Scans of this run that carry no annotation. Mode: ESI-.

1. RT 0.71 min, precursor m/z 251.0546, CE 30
high	61.989
low	59.014

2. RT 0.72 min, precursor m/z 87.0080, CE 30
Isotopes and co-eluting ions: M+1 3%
high	41.006

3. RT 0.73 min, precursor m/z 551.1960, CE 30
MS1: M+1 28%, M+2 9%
high	126.055
mid	251.104, 255.231
low	237.089, 362.136

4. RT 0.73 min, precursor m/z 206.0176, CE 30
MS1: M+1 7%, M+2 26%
high	80.966
low	41.999, 86.034, 121.017, 126.030

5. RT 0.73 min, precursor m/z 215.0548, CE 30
high	41.998, 45.034, 59.012, 61.992, 66.005, 69.000, 93.019, 99.009, 135.046
mid	43.021, 100.012

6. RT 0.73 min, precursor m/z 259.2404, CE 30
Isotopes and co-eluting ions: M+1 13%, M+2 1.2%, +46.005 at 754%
high	65.998, 112.039
mid	41.999, 71.013, 98.956
low	61.986, 181.037

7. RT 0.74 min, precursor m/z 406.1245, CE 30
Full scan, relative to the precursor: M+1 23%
high	124.039, 163.051, 191.046, 196.058, 237.084
mid	112.039, 146.027, 156.068, 172.035, 226.065, 251.089, 263.088, 301.118
low	41.999, 66.002, 106.028, 124.004, 135.019, 138.054, 157.038, 170.043, 199.053, 217.067, 219.067, 229.091, 234.077, 235.059, 237.123, 256.103, 272.103, 280.120, 300.102

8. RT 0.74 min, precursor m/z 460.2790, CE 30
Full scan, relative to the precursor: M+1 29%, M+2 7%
high	403.256, 460.275
mid	267.268
low	61.989, 120.009, 132.007, 134.986, 149.034, 150.055, 166.057, 192.002, 224.092

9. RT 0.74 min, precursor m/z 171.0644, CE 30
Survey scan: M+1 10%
high	79.959, 107.051
mid	41.998, 59.016, 83.021
low	96.004, 97.015

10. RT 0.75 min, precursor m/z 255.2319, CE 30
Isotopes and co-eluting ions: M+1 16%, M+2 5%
high	255.231
low	41.999, 52.018, 59.011, 65.999, 67.002, 98.024, 99.027, 138.020, 152.034, 153.017, 175.002, 237.231

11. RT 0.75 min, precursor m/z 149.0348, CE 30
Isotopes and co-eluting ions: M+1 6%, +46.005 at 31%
high	50.006, 65.015, 78.922, 105.047
mid	42.000, 45.037, 78.034

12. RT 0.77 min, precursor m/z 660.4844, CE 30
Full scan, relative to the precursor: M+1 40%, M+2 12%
high	660.486
low	331.265

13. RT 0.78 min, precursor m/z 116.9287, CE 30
high	99.927

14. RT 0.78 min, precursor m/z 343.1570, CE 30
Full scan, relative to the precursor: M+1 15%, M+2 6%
high	343.157
low	80.920, 167.027, 183.014, 281.240, 281.254, 283.266, 297.014

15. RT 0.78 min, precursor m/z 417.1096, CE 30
high	124.040, 152.035
mid	120.009, 228.053
low	59.013, 80.914, 92.013, 93.023, 108.046, 112.041, 125.025, 142.024, 143.038, 157.046, 161.044, 256.083

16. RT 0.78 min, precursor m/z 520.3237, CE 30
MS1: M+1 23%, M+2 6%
high	143.034, 331.261
mid	97.029, 161.044
low	115.040

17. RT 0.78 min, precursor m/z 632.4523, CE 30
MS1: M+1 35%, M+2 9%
high	632.456
low	376.219, 630.451

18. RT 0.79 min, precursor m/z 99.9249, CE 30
high	41.999, 99.926

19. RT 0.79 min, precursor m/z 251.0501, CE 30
high	61.989
low	59.014

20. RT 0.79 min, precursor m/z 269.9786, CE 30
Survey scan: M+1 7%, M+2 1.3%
high	80.917

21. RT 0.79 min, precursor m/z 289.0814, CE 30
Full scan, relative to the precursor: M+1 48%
high	78.916, 204.029, 243.043, 262.069
mid	61.989, 66.000, 72.990, 80.918, 105.002, 112.040, 115.023, 128.036, 132.011, 134.019, 139.032, 140.035, 159.015, 163.041, 167.029, 172.052, 176.040, 184.053, 185.001, 186.011, 186.052, 187.047, 187.056, 202.046, 243.026, 256.245
low	50.004, 169.036

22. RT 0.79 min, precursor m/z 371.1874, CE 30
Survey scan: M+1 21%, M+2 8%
high	371.186
low	124.041, 156.069, 183.004, 183.010, 184.008, 253.221, 283.099

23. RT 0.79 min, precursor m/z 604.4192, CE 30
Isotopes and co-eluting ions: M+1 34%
high	604.425
low	303.227, 348.178, 371.190

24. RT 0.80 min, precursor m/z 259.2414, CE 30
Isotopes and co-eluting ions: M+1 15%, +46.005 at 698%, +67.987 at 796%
high	78.918
mid	66.003, 79.960, 98.957, 112.001

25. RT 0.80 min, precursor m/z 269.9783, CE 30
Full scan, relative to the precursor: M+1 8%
high	80.917

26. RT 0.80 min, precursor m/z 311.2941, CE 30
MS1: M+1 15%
high	311.290
low	65.998, 78.919, 95.013, 96.957, 97.000, 112.038, 125.001, 126.003, 126.011, 183.010

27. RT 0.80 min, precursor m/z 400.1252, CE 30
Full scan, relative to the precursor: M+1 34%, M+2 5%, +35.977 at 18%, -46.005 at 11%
high	124.040, 156.065, 304.239
mid	80.916, 112.041, 126.059, 138.056, 152.034, 281.249, 282.248, 303.224
low	52.017, 61.987, 112.036, 199.059, 252.085

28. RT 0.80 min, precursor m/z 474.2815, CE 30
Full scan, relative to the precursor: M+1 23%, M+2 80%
high	281.246, 303.231
mid	143.033
low	41.998, 61.991, 80.917, 97.030, 113.024, 125.021, 140.030, 142.052, 156.071, 192.009, 214.075, 241.082, 259.238

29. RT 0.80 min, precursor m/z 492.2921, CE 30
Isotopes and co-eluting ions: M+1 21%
high	143.034, 303.231
mid	97.028, 161.044
low	78.919, 115.041, 125.025, 259.243

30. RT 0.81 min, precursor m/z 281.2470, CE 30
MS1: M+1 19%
high	281.247

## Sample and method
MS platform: ABI Sciex 6600 TripleTOF
Sample: run type: pooled QC; method: HILIC, negative mode; chromatography: HILIC; ACQUITY UPLC BEH Amide (100 x 2.1mm,1.7um); material: Holobiont; sample source: holobiont
Data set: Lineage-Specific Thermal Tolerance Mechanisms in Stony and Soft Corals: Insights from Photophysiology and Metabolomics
